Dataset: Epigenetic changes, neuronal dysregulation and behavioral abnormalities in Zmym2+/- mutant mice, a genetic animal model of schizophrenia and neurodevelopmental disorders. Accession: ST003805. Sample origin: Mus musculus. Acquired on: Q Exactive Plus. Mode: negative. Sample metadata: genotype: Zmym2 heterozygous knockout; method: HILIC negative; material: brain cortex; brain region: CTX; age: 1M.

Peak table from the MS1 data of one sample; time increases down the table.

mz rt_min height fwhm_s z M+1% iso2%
281.997 3.67 1.3e5 4 - - -
81.953 3.68 1.0e6 6 - - -
93.973 3.68 1.7e5 3 - - -
374.038 3.68 5.2e5 3 - - -
206.011 3.68 2.0e5 5 - - -
136.008 3.68 1.4e5 7 - - -
80.965 3.69 5.8e5 6 - - -
521.033 3.69 1.9e5 6 - - -
94.981 3.69 6.1e5 6 - - -
190.036 3.69 2.4e5 5 - - -
80.957 3.69 2.1e5 4 - - -
81.962 3.69 1.6e5 5 - - -
93.035 3.69 1.6e5 6 - - -
137.025 3.70 3.0e5 5 - - -
123.672 3.70 2.2e5 5 - - -
125.036 3.70 1.5e6 2 - - -
292.059 3.70 1.0e6 4 - - -
124.023 3.70 4.8e5 2 - - -
286.978 3.70 1.9e5 6 - - -
396.128 3.71 1.3e5 3 - - -
133.051 3.71 3.6e5 9 - - -
396.019 3.71 1.5e5 9 - - -
253.978 3.71 1.5e5 3 - - -
82.030 3.72 4.4e5 4 - - -
78.919 3.72 3.8e5 2 - - -
142.039 3.72 1.9e5 5 - - -
119.050 3.72 1.4e5 3 - - -
181.070 3.72 6.5e5 4 - - -
97.988 3.72 5.0e5 9 - - -
110.044 3.72 2.5e5 5 - - -
123.992 3.73 1.3e6 5 - - -
99.056 3.73 3.7e5 5 - - -
114.056 3.73 1.5e5 4 - - -
146.059 3.73 8.0e5 5 - - -
98.025 3.73 4.5e5 7 - - -
163.040 3.73 4.5e5 4 - - -
76.970 3.73 4.3e5 3 - - -
80.917 3.73 4.1e5 4 - - -
97.041 3.73 3.9e5 4 - - -
78.919 3.73 3.8e5 1 - - -
72.993 3.73 1.6e5 10 - - -
167.044 3.73 1.3e5 4 - - -
84.046 3.74 1.1e6 7 1 9 -
130.051 3.74 1.1e6 3 - - -
309.113 3.74 1.0e6 3 1 13 -
181.029 3.74 8.1e5 4 - - -
227.065 3.74 4.2e5 4 - - -
86.025 3.74 3.3e5 6 - - -
485.132 3.74 2.9e5 4 - - -
107.025 3.74 2.7e5 4 - - -
129.056 3.74 2.1e5 9 - - -
272.008 3.74 1.3e5 3 - - -
313.113 3.74 8.4e5 3 - - -
131.083 3.74 6.6e5 7 - - -
375.951 3.74 3.9e5 2 1 18 -
418.001 3.74 3.4e5 3 - - -
564.999 3.74 1.8e5 2 - - -
453.928 3.74 1.6e5 3 - - -
447.130 3.75 2.9e5 4 - - -
273.000 3.75 2.9e5 7 - - -
174.089 3.75 2.0e5 7 - - -
115.040 3.75 1.4e5 4 - - -
145.068 3.75 4.8e5 3 - - -
205.018 3.76 1.6e5 3 - - -
203.020 3.76 6.2e5 6 - - -
257.076 3.77 2.4e5 2 - - -
310.902 3.77 6.7e5 2 - - -
208.985 3.77 6.3e5 3 - - -
92.928 3.77 6.2e5 1 - - -
183.963 3.77 3.3e5 6 - - -
389.168 3.77 3.0e5 3 - - -
189.004 3.77 2.1e5 4 - - -
370.869 3.77 1.9e5 2 - - -
182.997 3.77 1.9e5 4 - - -
311.902 3.77 1.5e5 2 - - -
134.895 3.78 4.2e5 2 - - -
252.066 3.78 2.7e5 3 - - -
108.013 3.78 1.6e5 3 - - -
286.912 3.78 1.1e6 2 - - -
233.924 3.78 1.1e6 2 1 10 8
234.922 3.78 6.6e5 2 - - -
292.892 3.78 6.0e5 2 - - -
288.909 3.78 4.2e5 2 - - -
268.902 3.78 4.1e5 2 - - -
246.941 3.78 3.5e5 2 - - -
124.012 3.78 1.7e5 1 - - -
187.109 3.78 1.7e5 4 - - -
376.968 3.78 1.4e5 4 - - -
293.891 3.78 1.3e5 2 - - -
210.932 3.78 1.2e6 2 - - -
181.966 3.78 1.0e6 5 - - -
74.025 3.78 7.2e5 1 - - -
254.034 3.78 4.9e5 7 - - -
209.934 3.78 2.7e5 5 1 20 51
173.958 3.78 1.8e5 5 - - -
287.912 3.78 1.6e5 2 - - -
119.947 3.78 1.5e5 4 - - -
332.147 3.78 1.3e5 3 - - -
147.067 3.79 2.0e5 1 - - -
217.120 3.79 3.2e5 3 - - -
199.073 3.79 1.2e5 3 - - -
244.131 3.80 2.5e5 3 - - -
250.094 3.80 2.2e5 6 - - -
189.034 3.80 1.9e5 4 - - -
380.147 3.80 1.5e5 3 - - -
219.846 3.80 1.3e5 1 - - -
128.999 3.80 7.2e5 1 - - -
171.028 3.80 2.3e5 5 - - -
74.025 3.81 1.4e6 1 - - -
154.062 3.81 3.3e5 2 - - -
300.987 3.81 1.2e5 4 - - -
94.925 3.81 9.2e5 3 - - -
201.038 3.81 6.6e5 5 - - -
92.928 3.82 1.4e6 3 - - -
199.805 3.82 6.3e5 6 - - -
222.012 3.82 6.4e5 3 - - -
313.006 3.82 3.4e5 4 - - -
72.943 3.82 8.8e5 2 - - -
129.039 3.82 8.4e5 2 - - -
280.979 3.82 1.7e5 2 - - -
128.999 3.83 9.9e5 2 - - -
334.083 3.83 8.7e5 4 - - -
160.062 3.83 6.7e5 4 - - -
223.029 3.83 6.2e5 6 - - -
293.034 3.83 4.7e5 2 - - -
321.131 3.83 4.6e5 5 - - -
336.083 3.83 4.1e5 4 - - -
154.062 3.83 3.6e5 5 - - -
270.976 3.83 3.5e5 5 - - -
115.021 3.83 3.5e5 3 - - -
164.039 3.83 3.4e5 4 - - -
155.046 3.83 2.4e5 4 - - -
135.032 3.83 2.4e5 7 - - -
205.029 3.83 2.3e5 2 - - -
203.104 3.83 2.1e5 4 - - -
381.085 3.83 2.0e5 11 - - -
249.038 3.83 1.9e5 7 - - -
154.018 3.83 1.7e5 4 - - -
339.035 3.83 1.6e5 5 - - -
444.242 3.83 1.6e5 6 - - -
201.802 3.83 1.4e5 6 - - -
269.979 3.83 1.4e5 5 - - -
268.801 3.83 1.4e5 3 - - -
145.014 3.83 1.3e5 9 - - -
241.006 3.83 1.3e5 3 - - -
364.913 3.83 1.2e5 3 - - -
172.992 3.83 1.2e5 2 - - -
92.928 3.83 1.4e6 1 - - -
197.808 3.83 1.3e6 6 - - -
94.925 3.83 1.1e6 2 - - -
525.349 3.83 1.0e6 4 1 35 -
195.811 3.83 9.8e5 6 - - -
267.074 3.83 7.1e5 7 1 13 -
225.026 3.83 6.7e5 7 - - -
129.019 3.83 5.5e5 1 - - -
247.041 3.83 5.1e5 7 - - -
116.035 3.83 3.6e5 4 - - -
136.892 3.83 3.1e5 5 - - -
148.991 3.83 2.7e5 7 - - -
96.922 3.83 2.5e5 7 - - -
325.019 3.83 2.4e5 6 - - -
146.983 3.83 2.4e5 3 - - -
227.023 3.83 2.1e5 6 - - -
318.131 3.83 1.7e5 5 - - -
194.994 3.83 1.5e5 3 - - -
247.014 3.83 1.4e5 6 - - -
164.836 3.83 1.4e5 6 - - -
142.051 3.83 1.3e5 2 - - -
304.946 3.83 1.3e5 4 - - -
132.868 3.84 1.4e5 5 - - -
166.999 3.84 1.3e5 4 - - -
128.999 3.85 9.5e5 4 - - -
130.996 3.85 7.3e5 6 - - -
504.304 3.85 2.5e5 3 - - -
527.289 3.85 2.2e5 4 - - -
319.056 3.85 1.7e5 7 - - -
489.281 3.85 1.6e5 6 - - -
144.870 3.85 1.5e5 7 - - -
143.046 3.85 1.4e5 2 - - -
293.176 3.85 3.9e5 4 - - -
344.147 3.85 2.8e5 4 - - -
74.940 3.85 1.8e5 4 - - -
134.895 3.85 8.5e5 5 - - -
582.282 3.85 6.3e5 3 1 41 47
217.083 3.85 5.4e5 6 1 16 -
162.839 3.85 4.0e5 6 - - -
99.009 3.85 2.8e5 4 - - -
165.838 3.85 2.2e5 7 - - -
546.304 3.85 2.0e5 3 1 48 -
132.993 3.85 1.3e5 5 - - -
135.895 3.85 1.3e5 6 - - -
609.302 3.85 1.3e5 2 - - -
327.016 3.85 1.2e5 5 - - -
305.069 3.85 1.2e5 7 - - -
94.925 3.86 1.1e6 2 - - -
70.946 3.86 1.1e6 6 - - -
72.943 3.86 7.5e5 2 - - -
526.286 3.86 5.4e5 4 - - -
160.842 3.86 5.1e5 6 - - -
173.009 3.86 4.1e5 12 - - -
464.302 3.86 3.8e5 4 1 39 -
461.268 3.86 2.9e5 6 - - -
350.110 3.86 2.9e5 4 - - -
163.840 3.86 2.4e5 6 - - -
584.245 3.86 1.9e5 3 - - -
304.152 3.86 1.6e5 4 - - -
586.243 3.86 1.5e5 4 - - -
146.867 3.86 1.5e5 6 - - -
660.261 3.86 1.5e5 3 - - -
487.284 3.86 4.8e5 6 - - -
254.080 3.86 2.4e5 3 - - -
528.282 3.86 1.7e5 6 - - -
131.046 3.87 1.4e6 2 - - -
174.017 3.87 4.9e5 4 - - -
84.046 3.87 3.5e5 6 - - -
106.981 3.87 3.2e5 3 - - -
219.101 3.87 1.9e5 2 - - -
129.019 3.88 1.5e6 3 - - -
531.322 3.88 3.3e5 4 - - -
110.985 3.88 3.0e5 3 - - -
95.025 3.88 2.4e5 3 - - -
503.279 3.88 1.8e5 6 - - -
260.060 3.88 1.6e5 2 - - -
529.294 3.88 1.3e5 2 - - -
267.146 3.88 1.3e5 2 - - -
217.791 3.88 2.5e5 4 - - -
361.174 3.88 2.3e5 4 - - -
218.414 3.88 1.7e5 4 - - -
292.086 3.88 1.2e5 4 - - -
296.081 3.88 1.2e5 3 - - -
322.078 3.89 6.8e5 2 1 10 -
231.099 3.89 3.7e5 4 - - -
278.070 3.89 3.5e5 3 - - -
204.088 3.89 5.0e5 5 - - -
72.943 3.89 4.2e5 1 - - -
219.101 3.89 1.9e5 1 - - -
488.287 3.89 1.5e5 6 - - -
212.024 3.89 1.4e5 4 - - -
113.036 3.89 1.3e6 6 1 5 5
94.925 3.89 9.4e5 2 - - -
82.030 3.90 1.3e6 4 - - -
114.020 3.90 1.2e6 6 - - -
127.051 3.90 8.2e5 2 - - -
400.055 3.90 2.8e5 2 - - -
203.068 3.90 2.2e5 3 - - -
150.887 3.90 2.1e5 5 - - -
268.086 3.90 1.7e5 3 - - -
190.072 3.90 1.7e5 3 - - -
125.072 3.90 1.2e5 3 - - -
173.057 3.90 3.0e5 4 - - -
76.970 3.90 3.0e5 3 - - -
345.142 3.90 2.3e5 2 - - -
144.030 3.91 9.6e5 4 1 8 -
300.040 3.91 2.8e5 6 - - -
170.833 3.91 2.4e5 7 - - -
273.121 3.91 1.2e5 3 - - -
286.912 3.91 1.0e6 2 - - -
233.925 3.91 8.9e5 2 1 12 9
288.909 3.91 4.6e5 2 - - -
73.030 3.91 3.9e5 4 - - -
268.902 3.91 3.2e5 2 - - -
168.836 3.91 1.7e5 9 - - -
95.997 3.91 1.7e5 2 - - -
287.912 3.91 1.6e5 2 - - -
292.892 3.92 8.5e5 2 - - -
310.902 3.92 7.0e5 2 1 19 20
94.925 3.92 6.7e5 1 - - -
234.922 3.92 5.2e5 2 - - -
97.988 3.92 4.4e5 1 - - -
246.941 3.92 3.9e5 2 - - -
119.947 3.92 3.2e5 3 - - -
370.869 3.92 2.4e5 2 1 27 -
152.884 3.92 2.2e5 8 - - -
293.891 3.92 1.7e5 2 - - -
346.879 3.92 1.2e5 2 - - -
123.992 3.92 1.1e6 2 - - -
129.032 3.92 4.4e5 6 1 11 -
208.985 3.92 1.9e5 13 - - -
147.030 3.92 1.6e5 9 - - -
229.008 3.92 1.3e5 2 - - -
302.001 3.92 2.4e5 3 - - -
83.014 3.92 2.0e5 8 - - -
143.035 3.92 1.3e5 5 - - -
160.912 3.93 5.9e5 45 - - -
122.976 3.93 2.2e5 16 - - -
379.979 3.93 1.2e5 3 - - -
124.999 3.93 1.3e6 3 - - -
185.994 3.93 8.4e5 3 1 7 35
94.981 3.93 4.5e5 2 - - -
361.968 3.93 1.3e5 2 - - -
121.030 3.93 1.2e5 7 - - -
279.060 3.94 8.8e5 2 1 13 -
158.912 3.94 6.0e5 70 - - -
150.017 3.94 1.6e5 3 - - -
210.039 3.94 2.5e5 4 - - -
275.032 3.94 1.6e5 3 - - -
213.013 3.95 7.8e5 3 1 6 -
103.040 3.95 6.0e5 2 - - -
95.025 3.95 1.4e5 3 - - -
112.052 3.95 5.3e5 61 - - -
73.030 3.96 6.5e5 4 - - -
101.024 3.96 3.9e5 4 - - -
282.071 3.96 2.2e5 3 - - -
123.992 3.96 1.3e6 3 - - -
94.981 3.96 6.0e5 2 - - -
124.999 3.96 1.4e6 2 - - -
99.009 3.96 6.6e5 2 - - -
152.996 3.96 5.3e5 4 - - -
149.046 3.96 4.3e5 4 - - -
130.023 3.96 2.5e5 2 - - -
169.062 3.96 1.6e5 7 1 14 -
302.055 3.97 2.0e5 7 - - -
95.997 3.97 2.1e5 4 - - -
213.997 3.98 1.2e5 4 - - -
85.030 3.98 8.3e5 5 1 5 -
231.024 3.98 1.7e5 4 - - -
111.009 3.98 1.5e5 8 - - -
183.987 3.98 1.3e5 5 - - -
191.020 3.99 1.2e6 5 1 7 2
99.009 3.99 8.9e5 2 - - -
185.013 3.99 5.3e5 4 1 6 -
101.024 3.99 4.8e5 2 - - -
116.035 3.99 4.4e5 5 - - -
141.017 3.99 1.2e6 6 - - -
97.988 3.99 5.2e5 4 - - -
123.992 3.99 1.2e6 2 - - -
75.009 3.99 1.3e5 6 - - -
217.083 4.00 7.8e5 5 1 10 -
253.131 4.00 2.0e5 6 1 17 -
124.007 4.01 1.4e6 4 - - -
124.999 4.01 1.4e6 2 - - -
73.030 4.01 3.2e5 2 - - -
101.024 4.01 4.8e5 14 - - -
411.306 4.01 4.2e5 4 1 28 -
307.115 4.01 2.9e5 7 1 20 -
94.981 4.02 5.6e5 3 - - -
365.136 4.02 2.9e5 6 1 21 -
124.999 4.03 1.4e6 3 - - -
141.017 4.03 1.4e6 2 - - -
333.050 4.03 1.1e6 4 1 12 7
199.073 4.03 2.5e5 5 1 13 -
155.083 4.03 1.4e5 4 - - -
154.062 4.04 5.0e5 7 1 7 -
75.009 4.04 4.2e5 2 - - -
72.009 4.04 3.8e5 5 - - -
272.087 4.04 1.3e5 6 - - -
127.999 4.04 1.3e5 3 - - -
106.981 4.04 1.7e5 4 - - -
134.046 4.04 1.6e5 5 - - -
161.994 4.05 2.0e5 7 - - -
231.060 4.05 1.3e6 5 1 8 -
173.009 4.05 8.4e5 14 - - -
189.013 4.05 5.3e5 6 1 4 -
186.039 4.05 5.0e5 7 1 8 -
122.976 4.05 2.3e5 2 - - -
155.992 4.05 2.1e5 9 - - -
127.051 4.05 1.6e5 6 - - -
256.050 4.05 1.3e5 6 - - -
173.057 4.06 2.8e5 5 - - -
280.104 4.06 1.5e5 6 - - -
124.008 4.06 1.2e6 1 - - -
123.992 4.06 1.2e6 9 - - -
97.988 4.06 5.0e5 2 - - -
128.035 4.06 3.9e5 2 - - -
122.976 4.06 2.3e5 4 - - -
142.999 4.06 2.2e5 15 - - -
137.036 4.06 1.6e5 4 - - -
183.024 4.07 5.8e5 57 - - -
334.126 4.07 3.1e5 6 1 17 -
124.999 4.07 1.4e6 2 - - -
105.019 4.07 6.5e5 2 - - -
179.056 4.07 3.1e5 9 1 7 -
253.021 4.08 2.3e5 18 - - -
73.030 4.09 2.6e5 2 - - -
124.007 4.10 1.1e6 3 - - -
146.966 4.10 8.4e5 11 - - -
285.047 4.10 2.6e5 18 1 9 -
124.999 4.10 1.4e6 2 - - -
97.988 4.10 5.0e5 2 - - -
211.002 4.10 3.0e5 4 - - -
188.971 4.10 1.6e5 17 - - -
187.973 4.11 2.2e5 18 - - -
98.025 4.11 1.3e5 8 - - -
246.047 4.12 1.8e5 5 - - -
174.962 4.12 1.2e5 17 - - -
97.988 4.12 4.6e5 1 - - -
76.970 4.13 8.1e5 13 - - -
73.030 4.13 2.7e5 2 - - -
136.937 4.13 1.4e5 12 - - -
124.007 4.13 8.2e5 5 - - -
124.999 4.14 1.4e6 2 - - -
97.988 4.14 5.1e5 3 - - -
189.997 4.14 2.2e5 4 - - -
122.976 4.14 2.0e5 7 - - -
149.046 4.14 1.7e5 5 - - -
239.115 4.14 1.6e5 5 - - -
90.986 4.14 1.2e5 17 - - -
76.970 4.15 8.5e5 2 - - -
73.029 4.15 2.6e5 1 - - -
72.993 4.15 1.6e5 4 - - -
